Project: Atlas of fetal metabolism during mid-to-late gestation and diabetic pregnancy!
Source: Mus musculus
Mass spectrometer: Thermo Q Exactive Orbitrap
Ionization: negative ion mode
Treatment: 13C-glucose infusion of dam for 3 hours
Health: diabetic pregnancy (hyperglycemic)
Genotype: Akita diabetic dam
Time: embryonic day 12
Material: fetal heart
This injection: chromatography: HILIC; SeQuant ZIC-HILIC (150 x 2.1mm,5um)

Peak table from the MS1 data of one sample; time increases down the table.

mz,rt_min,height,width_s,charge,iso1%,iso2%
389.118,7.49,7.8e4,31,-,-,-
91.029,7.49,7.8e4,37,-,-,-
376.099,7.49,6.5e4,25,-,-,-
330.140,7.49,6.3e4,19,-,-,-
162.047,7.49,6.3e4,37,-,-,-
361.090,7.49,6.3e4,25,-,-,-
793.168,7.49,6.3e4,19,-,-,-
253.055,7.49,5.2e4,31,-,-,-
214.013,7.49,4.8e4,34,-,-,-
314.118,7.49,4.3e4,28,-,-,-
397.121,7.49,4.1e4,13,-,-,-
842.161,7.49,3.8e4,16,-,-,-
164.054,7.49,3.1e4,19,-,-,-
196.027,7.54,1.5e5,22,-,-,-
383.098,7.54,1.3e5,47,1,38,-
292.057,7.54,1.2e5,16,-,-,-
241.010,7.54,1.1e5,28,1,24,-
103.997,7.54,1.0e5,209,-,-,-
321.129,7.54,1.0e5,19,-,-,-
255.008,7.54,9.9e4,16,-,-,-
193.034,7.54,9.3e4,34,-,-,-
272.107,7.54,9.3e4,22,-,-,-
365.134,7.54,8.6e4,25,-,-,-
267.090,7.54,7.1e4,25,-,-,-
183.028,7.54,6.5e4,28,-,-,-
167.042,7.54,6.5e4,25,-,-,-
771.118,7.54,6.5e4,16,-,-,-
236.076,7.54,6.4e4,25,-,-,-
145.081,7.54,6.1e4,19,-,-,-
371.081,7.54,6.0e4,25,-,-,-
414.083,7.54,5.7e4,19,-,-,-
268.094,7.54,5.4e4,22,-,-,-
191.055,7.54,5.2e4,72,-,-,-
377.102,7.54,4.2e4,31,-,-,-
418.112,7.54,4.1e4,19,-,-,-
269.097,7.54,3.9e4,19,-,-,-
299.023,7.54,3.9e4,25,-,-,-
247.031,7.54,2.8e4,13,-,-,-
356.148,7.54,2.7e4,13,-,-,-
170.044,7.54,2.6e4,31,-,-,-
381.201,7.54,2.4e4,25,-,-,-
219.069,7.59,1.8e5,25,-,-,-
220.072,7.59,1.7e5,25,-,-,-
417.093,7.59,1.7e5,19,-,-,-
471.103,7.59,1.5e5,19,-,-,-
165.011,7.59,7.9e4,19,-,-,-
222.079,7.59,5.7e4,22,-,-,-
188.102,7.59,5.5e4,15,-,-,-
236.022,7.59,4.9e4,34,-,-,-
286.116,7.59,4.8e4,27,-,-,-
199.036,7.59,4.4e4,59,-,-,-
295.092,7.59,4.3e4,13,-,-,-
292.095,7.59,4.3e4,13,-,-,-
139.005,7.59,4.3e4,43,-,-,-
223.082,7.59,4.0e4,19,-,-,-
382.102,7.59,3.2e4,22,-,-,-
290.061,7.64,1.1e5,25,-,-,-
433.054,7.64,1.0e5,19,1,33,-
328.057,7.64,8.9e4,22,-,-,-
286.072,7.64,8.8e4,16,-,-,-
466.121,7.64,5.7e4,16,-,-,-
453.071,7.64,5.5e4,13,-,-,-
569.184,7.64,4.8e4,13,-,-,-
439.075,7.64,4.6e4,13,-,-,-
306.091,7.64,4.4e4,16,-,-,-
203.055,7.64,4.2e4,62,-,-,-
339.061,7.64,3.6e4,15,-,-,-
284.097,7.64,3.3e4,21,-,-,-
102.062,7.64,2.2e4,12,-,-,-
599.161,7.69,1.3e5,19,1,34,-
327.111,7.69,1.2e5,19,-,-,-
328.114,7.69,1.2e5,19,1,33,-
332.128,7.69,1.2e5,19,-,-,-
293.041,7.69,9.4e4,18,-,-,-
271.059,7.69,8.9e4,18,-,-,-
286.042,7.69,8.2e4,18,-,-,-
573.124,7.69,7.3e4,12,1,58,-
324.092,7.69,6.5e4,27,-,-,-
306.093,7.69,5.3e4,18,-,-,-
521.130,7.69,5.2e4,12,-,-,-
308.041,7.69,4.6e4,22,-,-,-
96.976,7.69,4.4e4,293,-,-,-
217.081,7.69,4.3e4,34,-,-,-
189.039,7.69,3.4e4,75,-,-,-
71.515,7.69,3.0e4,19,-,-,-
264.108,7.74,1.9e5,22,-,-,-
307.113,7.74,1.8e5,27,-,-,-
147.041,7.74,1.4e5,15,-,-,-
341.107,7.74,1.2e5,25,-,-,-
130.999,7.74,1.1e5,12,-,-,-
579.145,7.74,7.0e4,15,-,-,-
190.034,7.74,6.3e4,56,-,-,-
357.132,7.74,6.3e4,28,-,-,-
455.093,7.74,4.9e4,15,-,-,-
614.154,7.74,4.7e4,15,-,-,-
488.159,7.74,3.7e4,15,-,-,-
309.100,7.74,3.6e4,12,-,-,-
293.070,7.74,3.4e4,18,-,-,-
272.063,7.74,3.2e4,12,-,-,-
145.049,7.80,1.7e5,34,-,-,-
182.935,7.80,1.2e5,50,-,-,-
146.036,7.80,1.1e5,31,-,-,-
182.987,7.80,9.6e4,59,-,-,-
146.030,7.80,8.6e4,15,-,-,-
317.086,7.80,7.3e4,25,-,-,-
308.097,7.80,7.2e4,18,-,-,-
302.054,7.80,6.3e4,34,-,-,-
169.029,7.80,5.5e4,34,-,-,-
272.088,7.80,5.2e4,37,-,-,-
152.000,7.80,4.6e4,25,-,-,-
184.932,7.80,4.0e4,181,-,-,-
454.124,7.80,4.0e4,12,-,-,-
156.065,7.80,3.6e4,31,-,-,-
306.138,7.80,2.4e4,15,-,-,-
146.050,7.85,2.0e5,22,-,-,-
475.144,7.85,1.6e5,18,-,-,-
173.007,7.85,1.6e5,65,-,-,-
489.140,7.85,1.5e5,25,-,-,-
293.098,7.85,1.2e5,28,-,-,-
204.050,7.85,1.2e5,18,-,-,-
282.028,7.85,1.1e5,28,-,-,-
145.997,7.85,1.1e5,18,-,-,-
148.045,7.85,1.0e5,19,-,-,-
146.020,7.85,7.8e4,19,-,-,-
292.066,7.85,7.3e4,25,-,-,-
472.134,7.85,7.3e4,15,-,-,-
294.101,7.85,7.2e4,22,-,-,-
258.037,7.85,6.9e4,15,-,-,-
295.104,7.85,6.0e4,28,-,-,-
96.957,7.85,5.5e4,15,-,-,-
106.040,7.85,4.9e4,22,-,-,-
149.048,7.85,4.7e4,18,-,-,-
361.100,7.85,4.7e4,12,-,-,-
176.027,7.85,4.4e4,18,-,-,-
286.108,7.85,4.3e4,22,-,-,-
182.945,7.85,4.0e4,28,-,-,-
107.044,7.85,3.7e4,22,-,-,-
386.128,7.85,3.6e4,18,-,-,-
310.104,7.85,3.2e4,15,-,-,-
144.065,7.85,3.1e4,50,-,-,-
147.034,7.85,3.1e4,50,-,-,-
155.106,7.85,2.0e4,133,-,-,-
168.026,7.90,1.6e5,31,-,-,-
104.061,7.90,1.5e5,25,-,-,-
182.955,7.90,1.4e5,164,-,-,-
175.023,7.90,1.4e5,25,-,-,-
201.058,7.90,1.3e5,22,-,-,-
202.062,7.90,1.0e5,22,-,-,-
397.112,7.90,9.9e4,19,-,-,-
659.228,7.90,9.9e4,16,1,64,81
244.045,7.90,7.5e4,22,-,-,-
316.083,7.90,6.6e4,22,-,-,-
244.098,7.90,5.5e4,22,-,-,-
478.169,7.90,5.2e4,19,-,-,-
477.166,7.90,4.5e4,16,-,-,-
154.026,7.90,4.4e4,16,-,-,-
170.033,7.90,4.3e4,34,-,-,-
105.064,7.90,4.2e4,19,-,-,-
245.055,7.90,4.0e4,25,-,-,-
512.175,7.90,3.6e4,13,-,-,-
243.061,7.90,3.6e4,18,-,-,-
250.092,7.90,3.5e4,12,-,-,-
72.007,7.90,3.4e4,25,-,-,-
349.119,7.90,3.3e4,25,-,-,-
177.030,7.90,3.3e4,18,-,-,-
296.107,7.90,3.0e4,15,-,-,-
304.113,7.90,2.7e4,16,-,-,-
280.034,7.95,1.6e5,19,-,-,-
200.068,7.95,1.6e5,22,-,-,-
228.063,7.95,1.5e5,19,-,-,-
146.066,7.95,1.3e5,22,-,-,-
315.079,7.95,1.2e5,25,-,-,-
95.960,7.95,1.1e5,25,-,-,-
365.123,7.95,9.9e4,19,-,-,-
174.030,7.95,9.5e4,22,-,-,-
146.068,7.95,8.7e4,19,-,-,-
476.162,7.95,7.6e4,16,-,-,-
98.972,7.95,7.3e4,19,-,-,-
351.092,7.95,7.0e4,19,-,-,-
96.971,7.95,6.4e4,16,-,-,-
226.047,7.95,5.1e4,19,-,-,-
695.241,7.95,5.0e4,13,-,-,-
96.971,7.95,4.9e4,16,-,-,-
294.050,7.95,4.9e4,12,-,-,-
247.092,7.95,4.8e4,31,-,-,-
96.980,7.95,3.9e4,16,-,-,-
358.135,7.95,3.7e4,15,-,-,-
287.100,7.95,3.5e4,16,-,-,-
146.016,7.95,3.5e4,34,-,-,-
352.095,7.95,2.8e4,13,-,-,-
134.029,7.95,2.2e4,22,-,-,-
167.033,7.95,2.1e4,16,-,-,-
132.022,8.00,1.5e5,19,-,-,-
156.028,8.00,1.4e5,25,-,-,-
132.033,8.00,1.1e5,22,-,-,-
174.045,8.00,9.0e4,19,-,-,-
645.212,8.00,6.0e4,13,-,-,-
90.045,8.00,4.9e4,25,-,-,-
182.997,8.00,4.8e4,152,-,-,-
180.950,8.00,4.6e4,28,-,-,-
646.216,8.00,4.6e4,16,-,-,-
213.015,8.00,3.8e4,22,-,-,-
343.089,8.00,3.7e4,22,-,-,-
242.078,8.00,3.6e4,28,-,-,-
182.044,8.00,3.3e4,16,-,-,-
117.054,8.00,2.8e4,62,-,-,-
127.075,8.00,2.4e4,208,-,-,-
132.023,8.06,1.9e5,19,-,-,-
174.013,8.06,1.8e5,16,-,-,-
174.063,8.06,1.7e5,19,-,-,-
132.034,8.06,1.6e5,25,-,-,-
301.064,8.06,1.2e5,22,-,-,-
302.067,8.06,9.7e4,16,-,-,-
303.070,8.06,7.7e4,22,-,-,-
267.071,8.06,7.6e4,44,-,-,-
133.016,8.06,7.6e4,19,-,-,-
174.070,8.06,6.5e4,19,-,-,-
462.147,8.06,6.4e4,16,-,-,-
132.017,8.06,6.4e4,19,-,-,-
174.022,8.06,4.9e4,19,-,-,-
134.018,8.06,4.9e4,22,-,-,-
304.074,8.06,4.5e4,12,-,-,-
278.050,8.06,4.5e4,50,-,-,-
184.951,8.06,4.4e4,62,-,-,-
174.052,8.06,4.2e4,19,-,-,-
133.036,8.06,4.0e4,25,-,-,-
116.025,8.06,3.2e4,16,-,-,-
490.141,8.06,2.6e4,28,-,-,-
180.065,8.06,1.9e4,41,-,-,-
316.098,8.11,1.8e5,19,-,-,-
334.124,8.11,1.7e5,22,-,-,-
178.053,8.11,1.4e5,22,-,-,-
89.042,8.11,1.2e5,25,-,-,-
317.101,8.11,9.6e4,19,1,34,-
146.023,8.11,9.4e4,35,-,-,-
131.081,8.11,8.8e4,19,-,-,-
115.021,8.11,7.7e4,25,-,-,-
159.028,8.11,7.3e4,32,-,-,-
321.086,8.11,6.2e4,28,-,-,-
117.009,8.11,6.1e4,25,-,-,-
116.005,8.16,1.6e5,25,-,-,-
174.066,8.16,1.3e5,22,-,-,-
133.026,8.16,1.2e5,16,-,-,-
131.988,8.16,1.0e5,19,-,-,-
175.036,8.16,9.4e4,25,-,-,-
374.084,8.16,6.9e4,22,-,-,-
132.036,8.16,6.4e4,25,-,-,-
448.131,8.16,6.4e4,13,-,-,-
357.105,8.16,5.6e4,16,-,-,-
134.030,8.16,5.6e4,19,-,-,-
265.066,8.16,5.2e4,16,-,-,-
344.120,8.16,5.0e4,19,-,-,-
449.135,8.16,4.9e4,13,-,-,-
266.070,8.16,4.0e4,13,-,-,-
450.138,8.16,3.7e4,13,-,-,-
206.008,8.16,2.9e4,38,-,-,-
345.123,8.16,2.7e4,13,-,-,-
236.172,8.16,1.6e4,333,-,-,-
384.076,8.21,1.5e5,19,1,18,-
300.047,8.21,1.4e5,28,1,14,-
182.954,8.21,1.4e5,171,-,-,-
290.058,8.21,1.1e5,16,-,-,-
343.116,8.21,9.8e4,19,-,-,-
329.059,8.21,7.5e4,13,-,-,-
191.009,8.21,6.9e4,19,-,-,-
132.068,8.21,6.4e4,22,-,-,-
337.076,8.21,5.6e4,32,-,-,-
243.097,8.21,5.6e4,22,-,-,-
392.094,8.21,5.5e4,19,-,-,-
149.032,8.21,5.4e4,35,-,-,-
147.022,8.21,4.8e4,28,-,-,-
209.007,8.21,2.5e4,28,-,-,-
338.080,8.21,2.2e4,16,-,-,-
281.247,8.21,1.9e4,152,-,-,-
154.010,8.27,2.0e5,25,-,-,-
181.013,8.27,1.9e5,35,-,-,-
304.043,8.27,1.0e5,16,-,-,-
308.097,8.27,9.6e4,19,-,-,-
155.014,8.27,8.9e4,22,-,-,-
83.012,8.27,7.7e4,31,-,-,-
364.048,8.27,7.3e4,16,-,-,-
346.037,8.27,6.8e4,22,-,-,-
156.017,8.27,5.0e4,22,-,-,-
284.037,8.27,4.6e4,16,-,-,-
310.104,8.27,4.0e4,19,-,-,-
397.128,8.27,3.9e4,22,-,-,-
306.049,8.27,3.9e4,13,-,-,-
314.117,8.27,3.5e4,16,-,-,-
208.045,8.27,3.4e4,51,-,-,-
365.049,8.27,3.3e4,31,-,-,-
313.002,8.27,3.3e4,38,-,-,-
142.049,8.27,3.2e4,164,-,-,-
283.097,8.27,3.2e4,22,-,-,-
347.041,8.27,3.0e4,13,-,-,-
187.986,8.27,2.9e4,19,-,-,-
294.992,8.27,2.7e4,35,-,-,-
474.144,8.27,2.7e4,16,-,-,-
209.063,8.27,2.4e4,22,-,-,-
217.014,8.27,1.6e4,19,-,-,-
174.015,8.32,1.7e5,25,-,-,-
186.039,8.32,1.7e5,22,-,-,-
99.007,8.32,1.6e5,44,-,-,-
280.102,8.32,1.1e5,22,-,-,-
304.060,8.32,1.1e5,22,-,-,-
274.103,8.32,9.7e4,19,-,-,-
191.009,8.32,6.9e4,25,-,-,-
337.040,8.32,6.9e4,28,-,-,-
355.050,8.32,6.5e4,28,-,-,-
187.042,8.32,6.4e4,19,-,-,-
496.085,8.32,5.5e4,16,-,-,-
147.034,8.32,4.5e4,29,-,-,-
309.101,8.32,4.2e4,16,-,-,-
188.046,8.32,4.1e4,19,-,-,-
190.013,8.32,3.8e4,32,-,-,-
402.105,8.32,3.6e4,25,-,-,-
194.003,8.32,3.4e4,12,-,-,-
162.039,8.32,3.3e4,78,-,-,-
372.969,8.32,2.7e4,19,-,-,-
260.022,8.32,2.3e4,19,-,-,-
224.022,8.32,2.0e4,13,-,-,-
381.042,8.37,1.9e5,19,1,17,-
291.011,8.37,1.1e5,19,-,-,-
203.066,8.37,6.9e4,22,-,-,-
409.041,8.37,5.7e4,22,-,-,-
191.046,8.37,5.5e4,31,-,-,-
191.025,8.37,4.2e4,38,-,-,-
366.041,8.37,4.2e4,16,-,-,-
423.038,8.37,3.8e4,16,-,-,-
190.991,8.37,3.8e4,35,-,-,-
420.116,8.37,3.3e4,19,-,-,-
390.979,8.37,3.3e4,29,-,-,-
533.133,8.37,3.2e4,19,-,-,-
293.011,8.37,2.9e4,19,-,-,-
441.047,8.37,2.6e4,12,-,-,-
551.144,8.37,2.5e4,12,-,-,-
191.036,8.37,2.3e4,22,-,-,-
382.994,8.37,1.8e4,28,-,-,-
371.045,8.37,1.7e4,19,-,-,-
88.002,8.37,1.6e4,492,-,-,-
389.056,8.37,1.4e4,22,-,-,-
119.024,8.42,1.0e5,12,-,-,-
273.000,8.42,8.7e4,22,-,-,-
152.979,8.42,6.7e4,22,-,-,-
229.082,8.42,6.6e4,22,-,-,-
248.040,8.42,6.4e4,35,-,-,-
427.051,8.42,5.3e4,22,-,-,-
213.000,8.42,4.3e4,19,-,-,-
182.947,8.42,3.9e4,44,-,-,-
182.976,8.42,3.4e4,91,-,-,-
789.136,8.42,2.5e4,12,-,-,-
424.035,8.42,2.4e4,16,-,-,-
192.016,8.47,1.6e5,22,-,-,-
258.037,8.47,1.5e5,22,-,-,-
515.053,8.47,8.8e4,16,1,26,-
533.063,8.47,7.0e4,16,1,53,-
182.896,8.47,6.3e4,16,-,-,-
421.114,8.47,4.4e4,16,-,-,-
209.011,8.47,4.3e4,16,-,-,-
120.979,8.47,4.0e4,13,-,-,-
326.037,8.47,3.9e4,16,-,-,-
328.044,8.47,2.7e4,12,-,-,-
393.092,8.47,2.6e4,12,-,-,-
192.971,8.47,2.3e4,19,-,-,-
191.089,8.47,1.9e4,28,-,-,-
232.009,8.53,1.9e5,16,-,-,-
361.016,8.53,1.8e5,16,1,21,-
175.023,8.53,1.5e5,25,-,-,-
379.026,8.53,1.4e5,16,-,-,-
817.106,8.53,9.2e4,16,-,-,-
304.037,8.53,8.5e4,13,2,55,-
178.033,8.53,7.6e4,22,-,-,-
305.542,8.53,6.7e4,19,-,-,-
171.040,8.53,6.6e4,25,-,-,-
839.088,8.53,6.0e4,16,-,-,-
448.111,8.53,4.2e4,28,-,-,-
184.951,8.53,3.9e4,35,-,-,-
222.006,8.53,3.0e4,16,-,-,-
147.010,8.53,2.8e4,41,-,-,-
177.030,8.53,2.8e4,22,-,-,-
272.002,8.53,2.7e4,13,-,-,-
130.060,8.53,2.6e4,13,-,-,-
650.036,8.53,2.5e4,13,-,-,-
634.073,8.53,2.4e4,13,-,-,-
147.076,8.53,2.1e4,29,-,-,-
632.067,8.53,1.7e4,13,-,-,-
243.086,8.53,1.7e4,35,-,-,-
168.989,8.58,1.6e5,19,-,-,-
207.013,8.58,1.3e5,38,-,-,-
112.039,8.58,1.1e5,35,-,-,-
120.028,8.58,9.5e4,19,-,-,-
273.037,8.58,7.6e4,19,-,-,-
190.016,8.58,7.1e4,32,-,-,-
616.146,8.58,5.5e4,16,-,-,-
364.026,8.58,5.4e4,13,-,-,-
171.999,8.58,5.0e4,19,-,-,-
260.992,8.58,4.7e4,19,-,-,-
105.018,8.58,4.2e4,144,-,-,-
176.027,8.58,4.2e4,22,-,-,-
131.024,8.58,2.2e4,22,-,-,-
280.012,8.58,1.8e4,41,-,-,-
